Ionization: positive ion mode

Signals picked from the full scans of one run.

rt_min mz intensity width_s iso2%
17.39 652.659 2.8e1 3 -
17.39 623.628 2.6e1 6 -
17.40 664.676 2.8e1 6 -
17.40 105.957 1.1e1 4 -
17.40 111.022 1.1e1 3 -
17.40 441.291 1.0e1 3 -
17.40 555.456 8.1e0 5 -
17.40 740.675 6.8e0 4 -
17.41 678.685 2.9e1 3 -
17.41 537.519 2.3e1 9 -
17.41 635.604 2.2e1 5 -
17.41 651.642 1.9e1 3 -
17.41 513.506 1.4e1 5 -
17.41 112.088 1.3e1 11 -
17.41 751.527 9.2e0 3 -
17.41 149.939 8.1e0 2 -
17.42 568.578 3.7e1 6 -
17.42 548.523 3.2e1 13 -
17.42 706.711 2.2e1 12 -
17.42 700.658 1.8e1 2 -
17.43 742.728 8.8e0 3 -
17.44 413.276 3.5e1 13 -
17.44 644.613 2.8e1 7 -
17.44 702.682 2.7e1 5 -
17.44 602.562 2.7e1 2 -
17.44 510.510 2.0e1 4 -
17.44 573.512 1.5e1 4 -
17.44 136.020 8.2e0 3 -
17.45 102.126 3.7e1 5 -
17.45 653.672 1.4e1 6 -
17.45 112.113 7.6e0 5 -
17.45 226.953 3.2e1 14 -
17.45 522.507 2.6e1 9 -
17.45 673.640 1.4e1 5 -
17.45 111.015 9.2e0 4 -
17.46 273.170 3.5e1 16 -
17.46 615.557 2.7e1 7 -
17.46 574.535 2.6e1 5 -
17.46 523.496 2.2e1 6 -
17.46 640.581 2.2e1 8 -
17.46 495.473 1.1e1 9 -
17.47 236.975 1.7e1 3 -
17.47 541.561 1.6e1 4 -
17.47 499.483 7.1e0 3 -
17.47 401.924 6.5e0 5 -
17.48 565.557 3.0e1 6 -
17.48 526.538 2.6e1 3 -
17.48 714.688 1.7e1 3 -
17.48 301.154 1.4e1 4 -
17.48 528.553 1.3e1 3 -
17.48 731.749 1.0e1 8 -
17.48 621.415 8.3e0 4 -
17.49 548.509 3.3e1 5 -
17.49 536.517 3.0e1 3 -
17.49 595.591 2.9e1 5 -
17.49 589.550 2.3e1 4 -
17.49 339.349 1.8e1 5 -
17.49 716.694 1.3e1 4 -
17.50 593.570 3.3e1 3 -
17.50 546.510 2.9e1 6 -
17.50 584.482 1.0e1 3 -
17.50 516.439 8.1e0 4 -
17.50 111.019 8.1e0 3 -
17.50 497.496 7.6e0 4 -
17.50 524.518 2.6e1 7 -
17.50 575.524 2.6e1 5 -
17.50 705.711 1.4e1 5 -
17.50 393.301 1.0e1 6 -
17.51 562.529 3.4e1 7 -
17.51 688.662 3.0e1 11 -
17.51 674.651 2.9e1 6 -
17.51 588.553 2.6e1 6 -
17.51 584.610 2.2e1 4 -
17.51 696.669 2.0e1 5 -
17.51 557.454 1.8e1 5 -
17.51 642.593 1.8e1 9 -
17.51 641.563 1.7e1 4 -
17.51 511.494 1.4e1 8 -
17.51 505.452 9.1e0 3 -
17.52 636.641 3.1e1 5 -
17.52 548.525 2.7e1 7 -
17.52 633.591 2.0e1 4 -
17.52 136.024 1.2e1 4 -
17.53 576.540 3.5e1 5 -
17.53 540.546 3.1e1 4 -
17.53 617.575 2.0e1 4 -
17.53 533.486 1.7e1 4 -
17.54 664.666 3.7e1 4 -
17.54 550.532 3.5e1 10 -
17.54 567.554 2.7e1 7 -
17.54 190.908 1.0e1 4 -
17.54 734.764 9.1e0 5 -
17.55 620.602 3.7e1 5 -
17.55 577.546 3.2e1 10 -
17.55 628.581 2.6e1 7 -
17.55 555.560 2.2e1 5 -
17.55 339.344 2.0e1 6 -
17.55 647.637 1.8e1 12 -
17.55 506.472 9.1e0 5 -
17.55 570.591 2.1e1 6 -
17.55 685.654 1.1e1 5 -
17.55 149.934 1.0e1 5 -
17.55 111.023 8.3e0 4 -
17.56 562.518 3.0e1 4 -
17.57 604.584 3.7e1 5 -
17.57 607.594 3.2e1 14 -
17.57 551.529 1.8e1 6 -
17.57 229.138 1.0e1 4 -
17.58 624.625 3.5e1 7 -
17.58 201.232 1.8e1 2 -
17.58 716.691 1.8e1 5 -
17.59 100.114 3.6e1 3 -
17.59 650.643 3.5e1 4 -
17.59 632.607 3.4e1 4 -
17.59 232.018 1.7e1 3 -
17.59 659.612 1.5e1 5 -
17.59 649.652 1.4e1 4 -
17.59 124.090 1.1e1 7 -
17.60 393.306 1.7e1 3 -
17.60 598.622 1.5e1 7 -
17.61 469.109 2.3e1 3 -
17.61 602.542 2.6e1 3 -
17.61 524.849 1.2e1 4 -
17.62 656.594 2.0e1 7 -
17.62 173.081 8.8e0 4 -
17.62 252.877 6.1e0 5 -
17.63 582.602 3.6e1 6 -
17.63 630.580 3.0e1 11 -
17.63 870.779 2.0e1 5 -
17.63 677.654 1.8e1 8 -
17.63 597.492 9.1e0 6 -
17.64 564.548 3.6e1 8 -
17.64 530.842 2.6e1 7 -
17.64 536.534 2.4e1 6 -
17.64 645.614 1.5e1 5 -
17.64 558.509 1.3e1 6 -
17.65 690.683 3.5e1 6 -
17.65 568.582 3.5e1 5 -
17.65 702.873 3.1e1 8 -
17.65 605.580 3.0e1 6 -
17.65 802.788 2.6e1 8 -
17.65 546.497 2.0e1 4 -
17.65 906.826 1.8e1 6 -
17.65 559.487 1.6e1 5 -
17.65 902.720 1.2e1 7 -
17.66 573.511 2.3e1 6 -
17.66 102.090 1.8e1 4 -
17.66 670.610 1.6e1 5 -
17.66 569.841 1.0e1 4 -
17.66 605.906 2.3e1 3 -
17.66 462.844 1.6e1 4 -
17.67 339.350 1.1e1 5 -
17.68 586.532 3.1e1 2 -
17.68 570.601 1.3e1 3 -
17.68 598.832 1.3e1 5 -
17.68 526.428 1.1e1 4 -
17.68 1106.673 5.1e0 4 -
17.69 577.539 2.5e1 7 -
17.69 556.577 1.7e1 5 -
17.69 772.708 9.1e0 4 -
17.70 625.625 2.5e1 5 -
17.70 663.659 1.6e1 4 -
17.70 242.933 1.0e1 5 -
17.71 688.674 2.8e1 5 -
17.71 549.516 2.5e1 7 -
17.71 639.657 2.0e1 9 -
17.71 484.478 1.1e1 4 -
17.72 538.530 3.4e1 12 -
17.72 524.522 3.3e1 11 -
17.72 588.554 3.0e1 6 -
17.72 591.554 2.9e1 2 -
17.72 537.909 2.3e1 5 -
17.72 643.590 2.1e1 10 -
17.72 519.460 1.4e1 7 -
17.72 124.089 9.1e0 7 -
17.72 711.683 9.1e0 4 -
17.72 579.564 3.2e1 7 -
17.72 593.564 3.1e1 7 -
17.72 406.335 1.4e1 4 -
17.72 612.653 1.4e1 3 -
17.72 498.504 1.3e1 5 -
17.73 548.513 3.0e1 9 -
17.73 339.348 2.0e1 3 -
17.73 511.494 1.5e1 6 -
17.74 650.654 3.5e1 11 -
17.74 576.540 3.4e1 5 -
17.74 664.674 3.2e1 4 -
17.74 663.639 3.1e1 4 -
17.74 510.503 2.6e1 7 -
17.74 617.570 2.4e1 3 -
17.74 734.789 2.3e1 4 -
17.74 521.487 1.9e1 4 -
17.74 545.472 1.7e1 3 -
17.74 173.082 1.3e1 6 -
17.74 542.444 7.1e0 4 -
17.75 662.660 3.6e1 7 -
17.75 577.526 2.4e1 3 -
17.75 495.463 1.1e1 5 -
17.76 610.620 3.8e1 5 -
17.76 660.643 3.4e1 5 -
17.76 524.508 2.7e1 5 -
17.76 215.127 1.9e1 5 -
17.76 136.025 8.1e0 5 -
17.77 586.516 2.2e1 4 -
17.77 535.496 1.8e1 3 -
17.77 563.519 2.8e1 4 -
17.77 642.597 2.7e1 4 -
17.78 229.139 1.8e1 3 -
17.78 401.946 1.6e1 5 -
17.79 654.625 2.4e1 5 -
17.83 124.959 2.5e1 3 -
17.83 158.007 2.9e1 5 -
17.83 127.970 1.9e1 4 -
17.84 137.966 3.6e1 3 -
17.84 458.754 2.9e1 4 -
17.84 434.712 2.8e1 4 -
17.84 516.738 1.9e1 4 -
17.86 199.987 3.1e1 3 -
17.86 354.844 2.5e1 3 -
17.86 108.963 2.0e1 8 -
17.87 287.884 3.6e1 4 -
17.87 586.626 6.1e0 5 -
17.88 370.832 3.6e1 4 -
17.88 133.932 3.0e1 4 -
17.88 448.711 1.8e1 4 -
17.89 166.993 1.0e1 5 -
17.90 187.966 1.7e1 7 -
17.90 113.018 1.6e1 4 -
17.90 387.815 1.4e1 5 -
17.91 163.994 2.4e1 6 -
17.91 330.789 8.7e0 4 -
17.91 507.734 7.1e0 8 -
17.93 117.938 3.0e1 8 -
17.93 223.987 2.5e1 4 -
17.93 109.023 2.2e1 7 -
17.93 376.806 1.0e1 8 -
17.93 105.967 5.3e0 3 -
17.94 451.782 2.4e1 5 -
17.94 328.895 9.1e0 4 -
17.94 407.779 8.1e0 4 -
17.94 433.736 6.1e0 4 -
17.94 110.520 3.3e1 17 -
17.94 146.977 2.2e1 9 -
17.94 125.473 1.3e1 6 -
17.94 185.917 1.1e1 4 -
17.95 155.978 2.6e1 8 -
17.95 137.992 1.9e1 7 -
17.95 208.418 1.1e1 5 -
17.96 291.871 2.1e1 6 -
17.96 127.457 1.9e1 9 -
17.96 136.464 1.3e1 8 -
17.96 134.483 6.1e0 7 -
17.97 525.718 2.0e1 8 -
17.97 180.993 1.9e1 5 -
17.97 129.956 1.6e1 6 -
17.97 196.003 1.3e1 3 -
17.98 597.649 1.8e1 3 -
17.98 238.374 1.3e1 2 -
17.98 103.959 1.1e1 9 -
17.98 206.431 1.0e1 4 -
17.98 109.521 9.2e0 4 -
17.98 122.960 9.1e0 5 -
17.98 221.917 4.1e0 4 -
17.99 262.864 3.2e1 8 -
17.99 626.660 6.1e0 4 -
17.99 140.998 1.8e1 5 -
18.00 404.800 1.4e1 4 -
18.00 598.645 1.0e1 5 -
18.00 113.010 7.1e0 6 -
18.01 318.799 2.8e1 5 -
18.01 285.895 2.3e1 5 -
18.01 288.899 2.0e1 7 -
18.02 115.969 3.7e1 11 -
18.02 554.705 1.1e1 4 -
18.02 417.824 5.2e0 5 -
18.03 112.958 3.4e1 9 -
18.03 148.476 1.7e1 3 -
18.03 176.974 1.7e1 7 -
18.03 206.441 1.5e1 7 -
18.03 330.801 1.1e1 3 -
18.03 366.803 4.7e0 4 -
18.03 101.962 3.0e0 5 -
18.04 409.783 1.5e1 5 -
18.04 100.014 7.0e0 8 -
18.05 122.970 1.0e1 11 -
18.05 256.888 2.8e1 13 -
18.05 201.012 2.1e1 4 -
18.05 478.711 1.1e1 5 -
18.05 234.947 8.1e0 10 -
18.05 521.733 6.1e0 4 -
18.05 477.732 3.0e0 4 -
18.06 304.894 3.5e1 6 -
18.06 480.730 3.1e1 6 -
18.07 112.961 3.6e1 9 -
18.07 117.940 3.2e1 3 -
18.07 145.930 2.6e1 5 -
18.07 108.961 1.0e1 6 -
18.07 213.887 8.1e0 6 -
18.07 109.968 7.1e0 3 -
18.08 244.876 3.1e1 5 -
18.09 126.969 2.4e1 10 -
18.09 597.651 1.8e1 5 -
18.09 206.937 7.1e0 5 -
18.09 714.601 6.2e0 3 -
18.10 453.793 3.6e1 6 -
18.10 195.999 4.1e0 3 -
18.12 481.718 1.3e1 8 -
18.13 334.876 1.7e1 5 -
18.14 262.871 1.7e1 7 -
18.14 121.963 4.1e0 5 -
18.15 305.896 1.3e1 4 -
18.15 100.508 1.2e1 5 -
18.16 156.969 2.1e1 7 -
18.16 299.910 1.4e1 4 -
18.17 241.887 2.8e1 3 -
18.17 218.865 1.5e1 4 -
18.17 144.985 1.3e1 4 -
18.17 139.024 6.1e0 4 -
18.17 456.718 4.1e0 4 -
18.18 318.794 2.1e1 3 -
18.18 184.991 1.9e1 4 -
18.18 102.013 5.1e0 4 -
18.19 112.017 2.0e1 5 -
18.20 149.958 2.0e1 4 -
18.20 194.926 5.1e0 4 -
18.21 110.516 9.1e0 4 -
18.21 122.966 4.1e0 3 -
18.22 263.865 3.7e1 5 -
18.22 118.950 7.1e0 3 -
18.23 135.942 7.0e0 5 -
18.23 152.963 3.8e0 4 -
18.24 169.975 1.5e1 4 -
18.24 409.814 7.4e0 5 -
18.24 195.910 4.1e0 5 -
18.25 108.959 5.1e0 4 -
18.26 127.964 4.1e0 7 -
18.27 102.017 7.1e0 3 -
18.27 208.952 6.1e0 4 -
18.27 178.990 4.1e0 7 -
18.27 125.968 1.1e1 3 -
18.27 410.772 8.1e0 3 -
18.27 113.889 4.1e0 4 -
18.28 193.921 1.3e1 4 -
18.28 100.511 1.1e1 8 -
18.28 300.887 9.1e0 3 -
18.28 165.450 4.1e0 6 -
18.29 154.995 3.4e1 5 -
18.29 112.956 2.0e1 4 -
18.29 453.793 1.8e1 5 -
18.30 303.895 2.3e1 4 -
18.30 140.995 1.1e1 3 -
18.30 143.467 2.0e0 5 -
18.31 276.898 1.9e1 7 -
18.32 111.973 3.0e1 7 -
18.32 147.940 7.9e0 4 -
18.33 195.917 7.1e0 4 -
18.33 110.523 5.1e0 2 -
18.34 110.023 1.5e1 4 -
18.34 338.859 1.1e1 3 -
18.34 181.000 4.3e0 8 -
18.34 141.732 3.0e0 6 -
18.35 112.016 8.0e0 3 -
18.37 110.974 3.0e0 4 -
18.38 144.982 8.3e0 5 -
18.39 263.872 2.6e1 5 -
18.42 143.960 3.5e1 5 -
18.42 126.968 1.0e1 3 -
18.42 140.957 9.3e0 5 -
18.42 105.965 5.1e0 10 -
18.44 246.869 3.2e1 8 -
18.45 409.796 5.1e0 6 -
18.46 151.954 4.1e0 5 -
18.47 116.944 4.1e0 5 -
18.48 338.840 6.1e0 6 -
18.49 145.936 3.1e1 5 -
18.49 414.770 5.1e0 5 -
18.49 112.963 1.4e1 9 -
18.49 124.952 5.5e0 4 -
18.51 100.511 6.1e0 4 -
18.52 118.944 2.6e1 5 -
18.52 241.890 1.6e1 3 -
18.52 100.942 1.1e1 5 -
18.52 270.888 5.6e0 4 -
18.52 139.028 3.0e0 5 -
18.53 236.952 5.1e0 5 -
18.54 363.787 1.7e1 6 -
18.54 146.939 1.6e1 4 -
18.54 262.867 9.1e0 5 -
18.54 116.956 7.1e0 4 -
18.54 218.873 4.1e0 3 -
18.55 153.955 4.1e0 4 -
18.57 154.971 1.6e1 4 -
18.57 470.819 6.1e0 6 -
18.58 135.946 1.8e1 5 -
18.59 288.897 2.0e0 4 -
18.60 159.969 2.6e1 5 -
18.60 145.929 2.4e1 6 -
18.62 258.887 3.7e1 5 -
18.62 241.892 1.3e1 5 -
18.62 115.971 9.1e0 4 -
